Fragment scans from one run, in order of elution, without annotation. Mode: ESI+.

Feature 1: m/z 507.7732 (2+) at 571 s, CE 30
110.071|15
217.119|66
266.125|22
314.172|100
363.178|16
474.212|25
476.261|16
683.366|15
684.348|26
701.375|15

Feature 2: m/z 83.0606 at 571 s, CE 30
56.050|3
83.061|100

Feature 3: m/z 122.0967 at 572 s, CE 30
79.055|1
122.097|100

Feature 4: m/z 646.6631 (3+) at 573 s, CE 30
226.120|29
266.126|31
314.652|36
331.162|31
428.215|100
682.351|45
682.852|28
755.886|56
756.386|44
838.432|51

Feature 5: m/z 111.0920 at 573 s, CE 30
70.065|21
111.092|100

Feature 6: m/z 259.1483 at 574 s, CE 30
77.919|59
130.242|60
155.622|59
163.529|59
201.382|100

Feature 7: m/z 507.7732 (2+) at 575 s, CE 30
110.072|15
217.119|59
266.126|22
314.172|100
363.180|15
474.211|22
476.263|14
683.366|15
684.351|25
701.375|21

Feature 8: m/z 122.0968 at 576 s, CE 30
76.103|1
122.097|100

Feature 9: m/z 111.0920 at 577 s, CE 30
70.065|22
111.092|100

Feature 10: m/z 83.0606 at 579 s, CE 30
56.050|3
83.061|100

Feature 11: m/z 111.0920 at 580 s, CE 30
70.065|21
111.092|100

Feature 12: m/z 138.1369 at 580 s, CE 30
68.903|1
92.117|3
138.137|100

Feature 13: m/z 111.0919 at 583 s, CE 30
70.065|21
111.092|100

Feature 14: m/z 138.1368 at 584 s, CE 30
92.131|100
138.137|39

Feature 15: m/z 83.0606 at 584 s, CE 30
56.050|1
83.061|100

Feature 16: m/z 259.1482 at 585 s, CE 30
54.947|24
191.078|40
201.193|42
215.027|100

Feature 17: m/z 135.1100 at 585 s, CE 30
72.078|100
117.100|9
118.083|47

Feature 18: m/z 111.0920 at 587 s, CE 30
70.065|22
111.092|100

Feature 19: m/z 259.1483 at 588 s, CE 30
54.924|61
64.724|63
117.585|64
136.167|67
175.506|70
199.271|100

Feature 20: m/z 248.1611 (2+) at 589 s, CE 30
70.065|28
84.081|100
101.108|11
110.072|6
129.103|39
147.113|10
156.077|16
230.150|10
231.135|16
248.161|57

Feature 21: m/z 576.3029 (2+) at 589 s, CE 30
110.072|25
217.119|43
235.119|24
266.126|25
314.172|100
314.652|17
363.178|23
419.719|14
576.302|43
838.435|43

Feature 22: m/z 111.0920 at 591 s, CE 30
70.065|21
111.092|100

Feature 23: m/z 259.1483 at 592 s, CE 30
53.195|73
77.822|89
122.770|81
201.015|87
210.586|75
218.956|77
233.730|100

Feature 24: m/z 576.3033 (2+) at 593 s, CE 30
110.072|22
217.119|44
235.120|23
266.126|24
314.172|100
314.652|17
363.179|22
419.720|17
576.303|44
838.435|43

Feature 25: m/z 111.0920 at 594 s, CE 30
70.065|23
111.092|100

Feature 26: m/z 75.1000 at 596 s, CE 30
75.100|100

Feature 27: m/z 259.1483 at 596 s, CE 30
57.714|20
73.216|18
94.657|21
124.890|21
196.549|100

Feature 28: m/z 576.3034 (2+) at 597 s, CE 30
110.072|26
217.119|58
235.120|24
249.100|12
266.126|28
314.172|100
314.652|23
363.178|24
576.303|44
838.432|40

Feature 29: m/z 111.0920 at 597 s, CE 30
70.065|23
111.092|100

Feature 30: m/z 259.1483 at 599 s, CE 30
51.726|13
53.191|13
69.322|13
77.802|13
89.875|14
117.605|16
150.648|13
185.908|15
189.862|16
196.558|100

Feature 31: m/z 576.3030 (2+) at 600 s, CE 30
110.072|28
217.119|51
235.120|19
266.126|29
314.172|100
314.652|18
363.180|16
419.721|17
576.307|43
838.436|46

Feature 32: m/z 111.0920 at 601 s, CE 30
70.065|21
111.092|100

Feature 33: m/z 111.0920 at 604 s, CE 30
70.065|24
111.092|100

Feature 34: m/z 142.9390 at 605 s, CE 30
72.081|22
95.050|41
100.112|100
105.045|22

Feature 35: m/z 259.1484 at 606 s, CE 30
61.014|39
84.081|62
110.071|100
225.937|51

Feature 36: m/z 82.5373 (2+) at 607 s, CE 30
59.522|10
59.607|7
71.029|100
80.034|33
82.538|8
88.216|9
100.025|11
141.426|8

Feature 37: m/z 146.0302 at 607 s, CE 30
52.729|99
61.812|89
71.870|95
87.290|100
94.383|90
99.617|87

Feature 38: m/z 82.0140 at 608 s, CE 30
58.845|23
63.232|27
68.091|25
71.029|100
80.034|37

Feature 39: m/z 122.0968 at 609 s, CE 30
122.060|2
122.075|1
122.097|100

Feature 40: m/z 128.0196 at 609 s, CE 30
51.799|79
57.953|71
68.014|73
73.581|80
118.036|100
119.475|76
125.817|76

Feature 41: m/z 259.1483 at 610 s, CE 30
68.456|94
70.569|91
75.374|95
116.742|98
124.519|100
151.920|95
155.025|99
242.466|91

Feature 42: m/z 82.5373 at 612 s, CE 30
56.050|67
71.029|100

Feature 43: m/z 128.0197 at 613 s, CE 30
50.943|59
118.035|100
123.902|73

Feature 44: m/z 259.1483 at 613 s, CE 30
78.062|68
87.914|69
147.114|82
201.184|100

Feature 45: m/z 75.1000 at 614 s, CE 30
75.100|100

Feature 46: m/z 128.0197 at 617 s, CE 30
50.190|69
59.631|74
73.390|72
76.099|83
80.433|75
86.096|100
90.659|77

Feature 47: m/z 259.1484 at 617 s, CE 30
65.070|82
105.954|89
240.776|93
253.937|100

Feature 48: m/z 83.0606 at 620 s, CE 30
56.050|1
83.061|100

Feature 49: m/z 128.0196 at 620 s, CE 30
78.774|86
82.891|100
87.158|86
88.480|98

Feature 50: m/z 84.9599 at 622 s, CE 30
56.965|100
71.952|14
84.960|100

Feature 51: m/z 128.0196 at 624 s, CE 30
52.457|89
75.514|90
84.185|100

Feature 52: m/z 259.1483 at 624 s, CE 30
72.986|79
78.983|73
134.032|86
253.881|100

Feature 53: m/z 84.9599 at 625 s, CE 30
56.965|86
71.952|11
84.960|100

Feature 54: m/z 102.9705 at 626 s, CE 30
75.009|23
84.960|100
98.986|24

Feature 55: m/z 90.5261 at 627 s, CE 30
56.965|100
70.882|74
85.120|67

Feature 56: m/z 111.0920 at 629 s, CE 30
70.065|21
111.092|100

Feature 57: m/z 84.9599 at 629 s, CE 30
56.965|92
71.952|12
84.960|100

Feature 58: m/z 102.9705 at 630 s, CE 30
64.422|51
78.009|63
83.734|61
84.960|100

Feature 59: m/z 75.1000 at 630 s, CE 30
75.100|100

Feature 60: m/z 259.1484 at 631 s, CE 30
176.943|21
191.932|25
198.102|100
254.271|24

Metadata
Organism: Homo sapiens
Acquired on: Thermo Q Exactive Plus Orbitrap
Material: jejunum lumen supernatant
Method: HILIC, positive mode
Time: time point 18
Sample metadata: factor: Time point 18
Title: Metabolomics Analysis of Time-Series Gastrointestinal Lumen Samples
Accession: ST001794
